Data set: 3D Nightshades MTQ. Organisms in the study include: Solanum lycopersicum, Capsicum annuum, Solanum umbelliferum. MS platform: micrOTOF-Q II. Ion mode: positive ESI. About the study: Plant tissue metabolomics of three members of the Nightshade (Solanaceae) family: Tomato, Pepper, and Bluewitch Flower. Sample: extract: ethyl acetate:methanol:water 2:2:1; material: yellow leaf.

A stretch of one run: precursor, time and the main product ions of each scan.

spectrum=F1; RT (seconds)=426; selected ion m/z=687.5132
mass	norm. int. [%]
93.068	8
95.084	10
105.069	6
107.086	4
109.099	12
112.998	11
119.086	6
123.119	7
133.105	6
161.135	14
169.027	10
233.221	4
239.234	6
243.208	3
245.226	5
261.221	11
262.223	3
263.237	10
264.247	3
313.271	26
314.271	14
318.248	5
319.257	3
335.257	5
336.245	5
337.277	9
338.288	4
573.489	37
574.500	14
575.500	100
576.504	71
577.505	12
685.440	5

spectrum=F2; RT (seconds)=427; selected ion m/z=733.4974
mass	norm. int. [%]
109.105	5
119.083	9
125.001	5
134.103	11
134.978	14
135.118	6
165.111	5
180.173	8
184.076	24
185.084	5
245.220	11
262.258	14
263.240	12
280.266	17
281.268	10
299.275	8
302.240	5
338.279	5
453.243	15
454.244	10
455.259	8
471.246	12
516.499	5
534.488	36
535.497	26
536.515	7
552.493	10
599.500	46
600.502	17
601.509	18
621.480	100
622.486	36
623.493	8
639.501	7
731.474	7

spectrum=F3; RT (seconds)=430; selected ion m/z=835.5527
mass	norm. int. [%]
91.050	3
95.085	10
96.087	3
97.058	3
105.068	5
109.030	2
109.096	8
121.102	3
145.143	3
153.122	2
163.059	3
239.242	3
263.237	12
278.192	2
313.274	12
314.274	2
335.262	2
337.275	6
338.272	3
393.221	2
450.321	3
520.942	3
575.502	100
576.503	39
577.514	5
578.503	4
775.190	2
833.550	2

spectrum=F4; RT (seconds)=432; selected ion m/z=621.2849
mass	norm. int. [%]
247.932	5
269.938	4
274.931	4
287.946	4
289.944	8
291.937	4
309.955	4
331.953	9
351.959	4
393.969	11
413.980	7
415.976	7
447.212	5
455.988	9
457.983	4
461.196	4
474.204	11
475.216	9
475.991	12
476.213	5
477.990	15
487.213	7
488.213	4
533.255	23
534.255	15
540.005	45
541.008	6
558.018	15
561.247	100
562.253	37
563.253	7
565.359	6
589.245	6
593.274	46
594.278	16
595.280	4

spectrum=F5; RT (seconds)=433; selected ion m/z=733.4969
mass	norm. int. [%]
91.052	8
107.094	5
109.097	11
125.001	6
134.979	20
135.116	9
184.074	39
196.985	6
263.242	10
301.215	5
305.828	7
322.258	5
338.282	5
439.201	6
451.216	6
453.237	32
475.248	6
561.487	12
599.509	52
600.511	32
601.505	11
621.487	100
622.495	39
623.502	8
639.491	9
642.513	6
729.424	6
729.919	6
730.433	7
730.918	6
731.464	29

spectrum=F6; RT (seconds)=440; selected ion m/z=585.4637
mass	norm. int. [%]
93.070	24
95.085	51
105.070	34
107.085	40
109.101	45
119.087	40
121.102	62
131.086	53
133.099	53
135.117	38
145.101	36
147.114	25
149.135	21
159.117	48
173.131	25
185.128	24
187.151	28
197.131	28
199.138	39
203.171	24
215.178	28
259.201	34
261.223	52
285.212	24
307.225	100
313.248	31
325.250	24
335.259	89
336.258	26
337.270	29
493.401	50
501.359	21
511.408	66
515.375	21
567.439	82
568.450	29

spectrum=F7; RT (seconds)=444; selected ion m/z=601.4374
mass	norm. int. [%]
93.070	23
105.071	12
107.087	11
109.100	13
119.087	18
121.100	16
123.080	15
131.085	14
133.101	16
145.101	29
147.091	13
157.104	21
159.112	14
163.109	11
165.090	57
169.100	10
173.125	12
183.114	11
185.131	14
196.128	11
197.131	18
201.130	12
203.141	34
207.135	11
221.154	100
222.155	25
235.150	14
287.206	11
299.200	11
352.240	13
353.243	13
440.292	11
491.352	18
520.351	11
521.367	18
601.443	14

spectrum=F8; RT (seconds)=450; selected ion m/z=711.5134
mass	norm. int. [%]
91.052	3
93.071	4
95.086	10
107.084	8
109.105	8
113.001	11
121.102	5
133.101	3
134.981	6
135.116	4
136.118	3
147.115	4
245.220	3
261.220	6
262.239	3
263.236	14
264.239	7
265.248	4
317.250	4
336.256	5
337.270	22
338.281	7
339.299	7
429.239	4
543.470	5
544.477	3
573.479	8
575.505	28
576.503	8
596.467	9
597.483	16
598.495	9
599.503	100
600.508	38
601.505	12
708.471	4

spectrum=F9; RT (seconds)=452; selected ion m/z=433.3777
mass	norm. int. [%]
95.084	14
107.050	6
123.080	15
147.116	6
151.075	100
191.108	11
205.130	5

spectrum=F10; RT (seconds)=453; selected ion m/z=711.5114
mass	norm. int. [%]
95.084	24
105.071	8
107.086	5
113.095	8
121.101	6
123.116	6
133.105	7
134.981	11
135.114	11
137.126	6
149.132	6
161.132	7
169.027	8
219.217	5
245.227	12
261.218	10
263.236	22
319.255	5
337.272	32
338.275	11
339.288	8
417.352	5
429.232	7
447.224	5
453.231	7
573.498	6
575.497	32
576.505	11
577.498	6
597.486	31
598.481	10
599.505	100
600.504	65
601.513	11
602.514	5
616.492	5

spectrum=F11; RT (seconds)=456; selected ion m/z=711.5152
mass	norm. int. [%]
91.052	8
93.071	7
95.085	23
105.072	6
107.084	10
109.103	17
113.001	14
114.100	5
119.084	9
133.099	11
134.981	15
169.032	11
175.145	8
219.203	4
246.223	4
261.214	8
263.238	12
264.243	5
319.249	5
320.248	4
337.274	28
338.277	5
339.289	5
453.242	9
574.493	12
575.503	24
576.502	22
597.480	21
598.486	10
599.504	100
600.510	60
601.508	21
602.514	6
708.462	7
708.970	13
709.462	9

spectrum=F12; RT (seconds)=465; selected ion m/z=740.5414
mass	norm. int. [%]
93.070	3
95.085	8
107.086	2
109.100	3
121.101	3
123.115	3
245.223	3
263.237	15
264.240	4
306.280	16
307.282	4
337.274	10
338.277	3
599.504	100
600.506	48
601.509	9

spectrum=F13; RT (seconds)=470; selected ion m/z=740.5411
mass	norm. int. [%]
95.084	6
105.069	3
109.101	3
121.102	2
135.116	2
245.229	3
263.238	15
264.242	3
306.280	15
307.283	3
337.273	10
338.278	4
599.504	100
600.507	44
601.511	9

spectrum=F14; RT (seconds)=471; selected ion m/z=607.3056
mass	norm. int. [%]
237.026	3
313.273	3
314.280	3
447.210	4
459.220	2
460.222	5
461.233	6
462.225	3
473.248	2
474.224	3
492.257	2
495.411	3
505.232	4
515.225	2
533.275	2
547.270	100
548.274	38
549.274	11
553.924	2
575.258	6
578.251	2
579.288	6
580.297	4
589.467	4
605.431	2

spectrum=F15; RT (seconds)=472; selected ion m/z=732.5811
mass	norm. int. [%]
91.052	6
95.083	5
107.084	7
109.100	9
121.099	8
133.102	6
134.981	8
245.232	6
250.254	7
262.251	66
263.249	32
264.243	7
268.259	6
272.256	12
280.263	90
281.270	28
298.275	47
299.272	9
313.275	8
314.271	9
316.281	10
337.275	7
516.477	11
517.474	5
534.485	37
535.497	10
552.497	100
553.501	44
554.501	13
573.485	7
575.499	9
599.501	31
600.510	14
601.508	6
621.482	27
622.495	12

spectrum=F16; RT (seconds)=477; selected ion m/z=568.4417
mass	norm. int. [%]
93.069	27
105.069	44
107.085	32
119.086	84
121.102	51
131.086	60
133.100	69
143.084	34
145.102	100
147.117	28
157.103	49
158.108	24
159.116	47
171.119	54
173.129	41
183.115	50
185.131	32
195.117	43
197.135	36
199.147	34
207.116	28
209.135	65
211.149	59
221.133	26
223.149	40
225.163	27
235.149	34
237.162	23
239.180	22
251.178	32
263.177	30
283.209	27
323.236	31
338.260	72
430.321	36
476.367	67

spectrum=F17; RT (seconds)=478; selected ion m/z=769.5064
mass	norm. int. [%]
93.068	12
109.099	7
121.100	11
124.085	5
133.096	14
147.118	9
148.084	11
169.026	7
184.068	8
191.129	5
195.004	20
215.182	6
261.220	9
263.236	30
265.240	8
307.234	8
319.268	8
335.256	19
336.259	10
337.264	9
373.275	7
491.255	45
492.263	10
519.301	19
520.286	9
573.475	7
575.497	12
576.523	6
598.477	5
599.508	100
600.515	41
601.513	21
766.512	6

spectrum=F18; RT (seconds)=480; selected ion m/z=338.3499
mass	norm. int. [%]
91.053	12
93.070	50
95.084	85
97.097	59
100.075	58
107.085	100
109.100	51
111.088	57
112.088	10
114.092	43
121.101	100
122.105	8
123.120	11
125.096	37
128.108	26
135.117	64
139.111	25
142.132	11
149.134	17
153.127	14
163.146	13
177.163	10
198.194	10
219.206	10
233.225	17
237.230	11
247.242	11
254.276	13
268.263	16
282.281	17
296.326	37
303.300	66
304.310	15
320.330	16
321.311	55
322.317	16

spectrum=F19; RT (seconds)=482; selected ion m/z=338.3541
mass	norm. int. [%]
91.054	10
93.069	38
95.083	60
97.091	33
100.075	39
107.086	38
109.100	24
111.086	34
114.092	37
121.101	61
123.117	16
125.097	19
128.108	16
135.117	42
139.110	15
149.133	20
153.130	9
191.178	7
205.195	7
226.219	13
247.242	8
251.239	7
254.263	11
261.259	9
265.253	7
268.266	15
279.270	8
282.280	12
294.315	7
296.329	61
297.331	9
303.304	98
304.308	24
320.329	16
321.315	100
322.318	24

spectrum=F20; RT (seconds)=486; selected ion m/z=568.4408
mass	norm. int. [%]
105.068	60
107.086	31
119.085	100
121.099	21
131.085	39
133.101	45
143.085	50
145.101	67
147.116	31
157.101	51
159.116	49
161.102	19
169.100	25
171.118	37
173.133	45
181.101	27
183.116	33
185.131	24
195.116	30
196.123	20
197.134	43
199.148	20
209.134	49
210.138	18
211.149	34
221.133	23
223.148	37
224.159	19
235.146	19
237.164	25
262.170	19
265.191	22
275.180	18
277.191	19
338.258	54
430.317	26

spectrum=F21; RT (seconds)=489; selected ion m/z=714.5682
mass	norm. int. [%]
94.066	2
108.087	3
119.083	2
121.102	5
133.099	3
245.230	4
250.255	11
251.258	3
261.219	3
262.251	100
263.253	27
264.268	2
272.254	5
280.261	14
337.279	2
504.472	2
516.468	6
518.488	3
534.478	5
599.500	5
600.506	7
601.511	6

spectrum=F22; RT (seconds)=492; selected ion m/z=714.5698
mass	norm. int. [%]
95.082	3
121.105	3
245.221	3
250.252	11
261.218	3
262.252	100
263.254	20
264.258	2
272.257	4
280.265	11
281.267	2
338.290	2
504.475	3
516.473	7
517.471	4
518.485	2
519.486	4
534.482	5
599.500	7
600.509	5
601.510	8
603.524	2

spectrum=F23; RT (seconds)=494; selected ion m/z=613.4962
mass	norm. int. [%]
95.084	39
105.070	21
107.086	14
109.101	24
119.086	22
123.118	21
131.087	27
133.100	29
135.116	26
145.099	13
147.118	43
149.131	15
159.119	27
161.132	13
173.131	21
175.144	13
243.208	28
259.206	17
261.223	21
287.228	18
293.210	15
295.220	19
299.231	18
305.240	13
333.243	20
335.258	100
336.257	15
337.274	26
521.430	21
522.433	13
539.446	20
540.453	15
544.409	14
595.469	49
596.473	14
597.485	13

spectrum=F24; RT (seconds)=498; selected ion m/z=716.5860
mass	norm. int. [%]
93.068	2
95.085	3
107.086	2
121.101	5
247.243	4
254.248	2
264.269	25
265.269	5
272.259	13
273.258	3
282.279	36
283.286	5
300.290	4
518.486	10
519.493	5
536.502	100
537.504	38
538.509	9
554.513	4

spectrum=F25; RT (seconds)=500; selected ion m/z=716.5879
mass	norm. int. [%]
95.085	3
121.102	4
135.118	2
149.132	2
247.240	5
252.272	2
264.268	32
265.267	5
272.256	13
273.257	3
282.280	38
283.283	9
300.291	3
500.469	2
518.488	10
519.502	3
536.501	100
537.502	46
538.510	8
554.507	4
555.512	2

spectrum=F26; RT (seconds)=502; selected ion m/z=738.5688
mass	norm. int. [%]
101.069	100
134.993	39
335.265	58
484.330	78
576.479	44
599.506	91
600.511	58
601.535	55
623.484	83
736.506	62

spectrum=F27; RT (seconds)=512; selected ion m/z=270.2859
mass	norm. int. [%]
230.147	100

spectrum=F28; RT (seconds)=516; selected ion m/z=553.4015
mass	norm. int. [%]
124.085	3
263.199	6
312.184	2
313.181	100
314.185	17
315.181	6
523.099	2

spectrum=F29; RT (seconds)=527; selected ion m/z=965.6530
mass	norm. int. [%]
347.094	30
365.110	16
366.118	11
405.130	16
519.295	27
525.331	18
681.349	100
682.367	32
687.392	64
688.392	17
689.392	17
803.575	29
837.836	17

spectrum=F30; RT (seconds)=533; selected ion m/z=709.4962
mass	norm. int. [%]
109.096	19
134.980	39
239.227	6
240.242	5
319.281	8
429.234	17
447.257	17
451.200	6
453.230	26
549.492	6
575.494	100
576.500	28
577.492	12
595.455	8
596.459	11
597.479	93
598.478	50
599.485	40
615.497	11

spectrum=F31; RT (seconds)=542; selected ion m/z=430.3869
mass	norm. int. [%]
136.093	6
137.101	3
149.098	3
151.075	6
164.087	13
165.091	100
166.095	4
167.088	4
176.097	3
177.095	9
178.111	3
191.109	4
205.124	9
206.131	5
219.144	6
220.140	5
233.160	6
247.166	7
275.199	6
303.236	5
401.344	6
430.384	61

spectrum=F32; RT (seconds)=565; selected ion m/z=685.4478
mass	norm. int. [%]
440.217	4
496.270	1
552.332	2
685.440	100

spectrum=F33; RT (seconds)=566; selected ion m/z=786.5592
mass	norm. int. [%]
123.091	21
124.088	100
125.086	8
147.119	6
327.096	4
383.144	3
439.195	13
495.267	28
496.272	6
551.330	29
552.328	14
607.400	9
608.423	7
609.399	4
663.456	4
664.478	4

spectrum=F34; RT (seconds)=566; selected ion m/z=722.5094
mass	norm. int. [%]
327.075	8
383.141	15
384.154	4
439.210	25
440.207	11
495.269	100
496.273	26
497.283	14
551.329	72
552.336	24
553.336	13
607.388	31
608.398	17
609.397	5
663.452	3
685.442	48
686.451	14
687.443	4

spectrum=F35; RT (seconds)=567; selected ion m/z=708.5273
mass	norm. int. [%]
383.140	20
439.208	32
440.203	14
485.262	8
495.271	100
496.266	44
497.267	5
551.325	89
552.339	30
553.322	10
575.509	41
576.506	23
577.515	6
597.484	34
598.493	16
607.397	45
608.401	22
609.412	6
663.448	17

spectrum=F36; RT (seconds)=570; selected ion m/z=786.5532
mass	norm. int. [%]
101.069	18
102.072	6
103.130	5
122.094	6
123.092	7
124.087	100
125.090	11
439.204	6
495.269	18
496.277	5
551.330	6
607.401	7

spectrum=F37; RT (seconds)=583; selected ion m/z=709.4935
mass	norm. int. [%]
95.084	20
109.098	18
123.125	7
134.981	16
239.267	5
263.247	10
337.298	6
447.244	13
454.247	11
495.281	7
575.503	83
576.518	39
577.523	13
597.491	100
598.499	35
599.501	9
615.490	9

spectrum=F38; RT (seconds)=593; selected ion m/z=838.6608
mass	norm. int. [%]
119.090	2
121.097	4
124.085	6
135.120	3
151.087	2
165.091	2
204.063	2
206.063	5
222.061	9
260.109	2
277.111	4
286.116	2
347.174	3
408.239	2
415.250	3
418.791	2
500.320	3
756.780	2
802.607	4
820.622	5
834.876	7
835.891	10
836.663	2
836.898	12
838.651	100

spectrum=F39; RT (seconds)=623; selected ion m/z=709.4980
mass	norm. int. [%]
95.087	9
134.988	7
240.252	5
263.237	7
313.293	6
429.232	15
447.265	7
453.242	21
454.258	5
575.514	83
576.517	35
597.496	100
598.503	38
599.509	20
615.518	15
616.530	5
706.175	7
707.624	4
709.495	17

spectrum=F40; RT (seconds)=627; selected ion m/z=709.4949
mass	norm. int. [%]
109.103	5
122.103	5
134.987	27
137.127	7
239.244	6
263.242	9
353.273	7
429.251	12
430.255	4
447.251	8
453.242	21
454.243	5
471.235	4
575.515	100
576.519	46
577.529	15
595.486	6
597.496	95
598.499	52
599.503	4
616.531	4
709.501	9

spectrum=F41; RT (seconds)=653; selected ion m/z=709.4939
mass	norm. int. [%]
95.087	8
109.102	10
134.984	31
239.246	6
240.243	5
263.243	20
264.242	7
311.930	7
429.249	21
430.248	12
447.259	9
453.244	9
506.807	9
575.513	100
576.520	52
577.516	11
597.497	67
598.499	31
599.498	9
615.511	8
